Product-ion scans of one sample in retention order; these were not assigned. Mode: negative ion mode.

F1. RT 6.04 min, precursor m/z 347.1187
74.0145 500
78.9576 999
88.0383 500
100.0381 500
113.0238 500
113.0313 500
115.0465 999
143.0507 500
144.0744 500
145.0644 999
155.0533 999
174.0858 500
188.9320 500
200.0635 500
201.0963 500
287.0933 500

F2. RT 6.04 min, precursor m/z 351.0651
59.0147 333
62.9880 333
164.0384 999
188.9436 666

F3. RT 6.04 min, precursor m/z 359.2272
78.9564 250
107.0155 250
114.0584 250
118.0484 250
130.0837 250
154.0924 250
173.0917 250
180.0634 250
271.2036 250
272.0976 999
315.2105 250

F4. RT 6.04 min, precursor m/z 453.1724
135.0715 500
153.0772 999
179.0523 500
215.0514 500
216.0437 500
272.0790 500
333.1204 999
453.1704 500

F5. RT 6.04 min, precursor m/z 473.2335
118.0484 401
145.0610 401
186.0882 201
229.1235 602
285.9802 201
323.9442 201
358.1794 201
429.2071 999

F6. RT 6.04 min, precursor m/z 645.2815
118.0484 200
229.1278 200
259.0803 200
429.2013 200
473.2222 200
528.0094 200
557.2062 200
557.2261 400
601.2386 200
601.2593 200
645.2774 999

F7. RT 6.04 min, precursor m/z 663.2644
259.0757 250
619.2358 999
619.2498 250
645.2488 250
645.2881 250
661.1649 250
663.2621 999

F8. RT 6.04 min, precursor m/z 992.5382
663.2621 135
931.9518 67
948.4836 67
962.5215 67
962.5651 67
989.4166 67
992.5306 999

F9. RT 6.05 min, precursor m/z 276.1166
59.0147 333
74.0241 666
74.9981 333
75.0078 666
87.0562 999
87.0615 333
107.0170 333
118.0408 333
118.0500 666
119.0567 333
131.0422 333
135.0290 666
158.0914 333
170.0915 333

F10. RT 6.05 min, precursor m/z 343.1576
57.9755 333
59.0147 333
66.0327 333
74.0266 333
87.0064 333
113.0313 333
118.0484 999
128.0293 333
137.0415 333
151.0931 666
163.0967 333
171.0807 333
181.0622 333
202.0419 333
283.2611 333
299.1258 333
303.0928 333

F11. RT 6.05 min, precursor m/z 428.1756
58.0301 333
59.0179 333
88.0331 333
114.0584 999
115.0480 333
123.0607 333
126.0244 666
145.0627 333
155.0445 666
167.0431 333
169.1052 333
184.0638 666
185.0603 666
203.0678 666
241.0909 333
283.0862 333
283.1051 666
283.1476 333
313.1110 666
315.1506 333
354.1619 333
384.1857 333
398.1471 333
398.1836 333

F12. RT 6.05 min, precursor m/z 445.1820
61.9884 999
74.0241 41
118.0500 83
123.0202 83
128.0325 41
200.0556 83
243.0213 41
273.0023 41
275.0072 41
276.0264 41
281.0708 83
281.0943 41
315.2205 41
415.1416 41
415.1674 41

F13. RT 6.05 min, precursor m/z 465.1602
58.0301 82
61.9873 82
99.0526 82
113.0313 82
118.0530 82
148.0395 999
201.0625 82
201.0744 82
228.0337 164
245.0583 409
324.0429 82
345.1290 327
446.1030 164
465.1597 164

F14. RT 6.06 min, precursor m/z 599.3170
161.0574 200
193.0838 200
193.0995 599
492.2449 200
506.1713 200
536.2065 999
555.2311 200
555.3006 200
597.4203 200

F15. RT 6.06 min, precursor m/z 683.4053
193.0975 138
536.1935 138
542.0695 69
599.3107 138
600.3294 69
639.3694 999
640.3859 138
653.3765 69
683.4064 275

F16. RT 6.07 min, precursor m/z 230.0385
42.0006 54
61.9873 999
74.0266 107
78.9614 54
107.0156 54
109.0397 54
127.0471 54

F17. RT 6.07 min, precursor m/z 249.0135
61.9895 999
62.9914 32
74.0266 64
100.0368 32
118.0470 64
121.0273 32
127.0535 32
149.0191 32
163.0143 32
164.0313 32

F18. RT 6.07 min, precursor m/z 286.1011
41.9978 102
61.9884 409
74.0278 409
84.0451 102
109.0456 205
118.0500 999
127.0487 409
128.0326 409
140.0268 102
145.0628 838
145.0932 102
178.0010 102
180.0239 205
180.0314 102

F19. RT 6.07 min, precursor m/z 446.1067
61.9884 671
78.9614 168
104.0335 336
118.0455 336
243.0323 168
319.9408 168
446.1121 999

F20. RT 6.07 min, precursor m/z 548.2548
113.0224 20
113.0373 20
118.0485 20
164.0295 20
165.0352 20
267.0959 121
284.1180 81
301.1488 125
328.1435 61
328.1638 40
341.1831 40
345.1814 40
384.1804 573
385.1891 40
411.1975 40
414.1947 40
426.2055 40
428.2094 855
429.1957 40
447.2020 40
486.2003 40
486.2250 40
487.2015 81
488.2224 40
504.2324 308
530.2464 40
531.2175 40
548.2475 999

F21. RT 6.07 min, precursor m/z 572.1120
96.9716 127
134.0496 254
164.0277 127
187.1113 127
207.0479 254
211.0011 254
229.0088 127
267.0867 127
284.1228 127
301.1488 254
305.0163 381
311.1227 254
327.1617 127
328.0391 254
346.0513 636
367.1329 127
367.1625 127
384.1859 509
388.0624 381
428.2123 381
437.0356 127
447.2050 254
458.2038 127
486.2126 127
504.2198 509
548.2442 999
548.2738 505
572.1046 636

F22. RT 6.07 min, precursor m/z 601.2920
184.0677 19
241.0889 19
312.1199 19
323.0220 19
329.1522 57
329.1726 19
344.1588 19
346.0591 38
372.1903 19
426.1591 38
428.1949 19
539.2665 19
557.2629 423
557.3591 19
558.2485 38
558.2850 38
572.2793 38
572.3331 19
583.2730 19
601.2941 999

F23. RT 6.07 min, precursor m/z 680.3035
333.1514 151
479.2141 50
555.9998 201
557.2629 251
557.2861 100
601.2838 267
602.2868 50
618.2959 50
650.2988 151
680.3101 999

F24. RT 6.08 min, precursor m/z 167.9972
71.0113 333
78.9576 333
80.9667 999

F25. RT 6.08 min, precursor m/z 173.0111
58.0311 200
76.9713 200
111.0102 400
131.0825 400
136.9330 999

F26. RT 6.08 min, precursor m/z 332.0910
62.9914 324
74.0229 162
78.9614 324
78.9664 162
84.0451 162
109.0382 324
127.0502 999
128.0341 324
131.0487 324
145.0610 648
154.0000 162
161.0592 162
164.0330 162
171.0090 324
172.0138 162
191.0625 324
203.0859 162

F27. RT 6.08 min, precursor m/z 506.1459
61.9884 666
113.0253 333
161.0468 666
164.0366 999
171.0789 333
179.0485 333
211.1031 333
260.0039 333
450.1901 333

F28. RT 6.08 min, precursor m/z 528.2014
113.0208 333
118.0530 666
119.0383 999
145.0543 666
160.0657 333
161.0468 999
164.0348 666
179.0579 333
200.0496 666
259.0916 333
363.0705 333

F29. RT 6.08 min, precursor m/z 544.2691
145.0610 62
300.1693 185
358.1662 62
385.0620 62
411.1773 62
411.2058 62
429.2101 62
500.2110 122
500.2487 999
501.2202 62
501.2486 62
544.2767 851

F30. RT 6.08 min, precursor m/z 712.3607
300.1644 150
500.2455 599
544.2440 150
544.2669 450
653.3192 150
668.3381 999
669.3192 150
669.3592 150
712.3623 746

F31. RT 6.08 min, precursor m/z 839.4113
668.2945 333
668.3235 333
712.3586 333
751.3409 333
795.3749 999
795.4106 333
796.3818 333

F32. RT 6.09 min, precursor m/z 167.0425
42.0005 250
76.9738 250
120.9453 999
121.0303 250
148.9744 250

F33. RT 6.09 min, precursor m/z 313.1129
100.0396 666
107.0184 333
118.0469 666
127.0487 666
145.0593 999
145.0695 333
164.0402 999
186.0192 333
210.9990 333

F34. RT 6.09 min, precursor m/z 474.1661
115.0495 200
171.0642 200
171.0770 999
230.1307 200
294.0875 200
294.8880 200
323.9569 200
384.1802 200
392.1530 599
414.1402 200
414.2317 400
443.1401 200

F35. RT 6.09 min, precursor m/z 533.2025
118.0500 155
119.0322 155
171.0770 621
368.9415 155
391.9527 155
392.1391 155
392.1753 999
414.1545 466
430.1975 311
444.2441 155

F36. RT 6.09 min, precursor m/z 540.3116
113.0253 59
145.1000 118
171.0770 59
191.0586 59
216.1243 59
227.1032 59
327.1565 59
392.1503 118
426.2807 236
523.2642 59
523.2995 177
540.3044 999

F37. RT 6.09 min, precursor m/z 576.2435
104.0406 333
145.0983 333
171.0752 333
193.0351 333
194.0379 333
216.1284 333
326.1787 333
392.1586 333
405.9514 333
426.2430 333
432.0297 333
436.0284 333
522.2875 333
532.0013 333
532.2120 999
533.2206 333
540.2750 999
540.2979 999
546.2520 333

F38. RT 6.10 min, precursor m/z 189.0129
41.9942 36
58.0311 36
59.9826 36
61.9917 999
74.0242 224
82.0284 36
82.9716 36
87.0536 36
87.0615 36
100.0410 36
104.0378 72
113.0701 36

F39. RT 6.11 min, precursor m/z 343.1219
74.0278 749
87.0615 500
114.0539 500
116.0645 250
118.0530 500
127.0550 250
131.0454 999
131.0599 250
137.0333 250
145.0627 500
161.0806 250
175.0680 749
235.0638 250
299.1258 250
303.0952 500

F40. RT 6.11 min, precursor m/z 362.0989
59.0104 200
74.0181 200
74.0278 400
87.0536 200
118.0469 200
131.0487 999
131.0567 200
145.0576 400
175.0717 599

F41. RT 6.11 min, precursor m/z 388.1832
59.0125 500
74.0254 500
87.0576 999
104.0306 500
118.0454 500
131.0438 500
144.0744 500
164.0384 500
201.9700 500
202.0379 500
217.9957 500
344.1560 999

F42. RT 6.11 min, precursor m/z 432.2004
104.0349 250
118.0530 500
145.0644 250
158.0985 250
202.0819 250
245.0077 250
255.1038 250
299.1476 250
317.1544 250
317.1719 250
344.1456 999
372.1955 250

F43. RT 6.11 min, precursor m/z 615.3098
392.1586 145
471.9423 72
482.2299 72
571.2878 362
572.2589 72
615.3049 999

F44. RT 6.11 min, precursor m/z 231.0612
42.9990 57
61.9840 57
74.0266 999
100.0255 286
104.0378 894
130.0340 115
144.0508 172
187.0593 57

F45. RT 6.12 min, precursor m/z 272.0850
74.0229 999
74.0302 749
89.0459 250
104.0363 749
109.0323 250
127.0502 999
128.0373 500
145.0492 500
145.0627 999

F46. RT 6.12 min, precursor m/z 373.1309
59.0115 333
59.0190 666
74.0242 666
96.0398 333
116.0676 666
131.0438 666
155.0445 333
167.0776 333
173.1065 333
175.0680 999
204.9142 333
257.1952 333
299.2011 333
343.1896 333

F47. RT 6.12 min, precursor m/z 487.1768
89.0246 438
100.0424 263
101.0229 175
104.0406 492
113.0253 263
119.0367 350
127.0502 88
142.0525 88
143.0407 88
145.0610 478
161.0396 175
175.0680 175
179.0598 513
179.0805 175
185.0450 175
197.0934 999
221.0686 175
221.0770 88
262.0925 175
263.0716 263
263.0898 175
382.1311 88
418.1819 88

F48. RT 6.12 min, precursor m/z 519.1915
104.0292 119
114.0539 119
119.0352 119
145.0593 119
171.0770 999
179.0579 238
253.0767 119
392.1669 738
392.1892 119
392.1948 119
414.1202 119
414.1488 358
418.1704 119

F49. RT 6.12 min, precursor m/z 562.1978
71.0102 200
113.0208 599
118.0530 999
131.0310 799
131.0406 599
149.0447 599
161.0432 599
281.0944 200
392.1586 400
443.1431 200

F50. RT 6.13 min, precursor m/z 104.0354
74.0242 999

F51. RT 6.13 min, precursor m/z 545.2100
100.0424 400
119.0322 200
162.0791 400
195.0511 200
197.0875 599
203.0959 999
244.1485 200
260.0130 200
276.0498 200
299.0651 400
303.0708 200
321.0475 200
381.0689 200
385.0400 200
392.1531 200
418.1733 799
419.1854 200
440.1489 200
471.2589 200
500.2393 200
501.2612 400
501.3021 200

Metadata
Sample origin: Homo sapiens
MS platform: ABI Sciex 6600 TripleTOF
Genotype: wild type
Material: Cultured cells
Strain: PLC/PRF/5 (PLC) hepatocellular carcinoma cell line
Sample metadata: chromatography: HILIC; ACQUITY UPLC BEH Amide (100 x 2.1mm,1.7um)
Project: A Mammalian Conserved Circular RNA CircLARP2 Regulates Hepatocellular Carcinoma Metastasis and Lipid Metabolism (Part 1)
